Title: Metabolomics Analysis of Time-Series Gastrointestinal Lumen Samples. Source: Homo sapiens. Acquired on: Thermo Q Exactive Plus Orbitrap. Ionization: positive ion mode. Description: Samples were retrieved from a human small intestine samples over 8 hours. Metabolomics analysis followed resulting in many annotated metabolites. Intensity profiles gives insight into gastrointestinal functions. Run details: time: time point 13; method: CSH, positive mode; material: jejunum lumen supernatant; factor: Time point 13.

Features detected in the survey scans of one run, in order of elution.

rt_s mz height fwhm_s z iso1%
267 714.5066 1.2e5 4 - -
268 218.9207 1.6e5 7 - -
268 198.1968 1.3e5 5 - -
268 398.8991 1.2e5 4 - -
269 420.8866 2.1e5 5 - -
269 139.1235 5.8e5 3 - -
269 472.9037 2.1e5 9 - -
269 196.1621 1.6e5 12 - -
269 278.8944 1.5e5 10 - -
269 346.8822 1.2e5 10 - -
270 135.1021 6.8e5 7 - -
270 488.8745 1.2e5 5 - -
270 462.1484 5.9e5 4 1 39
270 540.8915 1.5e5 5 - -
270 445.1221 1.4e5 3 - -
271 135.1021 6.0e5 2 - -
271 878.6237 2.5e5 5 1 66
271 900.6050 1.9e5 5 1 48
271 688.5538 1.7e5 3 - -
271 689.5587 1.4e5 3 - -
271 339.2908 1.4e5 4 - -
272 308.2959 5.0e5 4 1 24
272 762.5053 4.3e5 4 1 41
272 958.6506 2.6e5 4 1 45
272 766.5372 2.1e5 3 1 19
272 830.4925 1.4e5 4 1 56
272 763.5983 1.2e5 3 - -
272 744.5571 8.4e5 4 1 48
272 214.0369 3.0e5 4 - -
272 963.6060 1.6e5 4 1 77
272 939.6054 1.6e5 4 1 66
272 788.5203 1.2e5 7 - -
273 740.5227 6.3e5 4 1 42
273 436.3292 1.9e5 3 - -
273 570.5495 1.7e5 3 1 51
273 934.6499 1.2e5 3 1 38
273 139.1235 6.2e5 5 - -
273 214.1500 5.1e5 4 - -
273 696.5443 2.5e5 5 1 40
273 700.5304 2.0e5 4 1 47
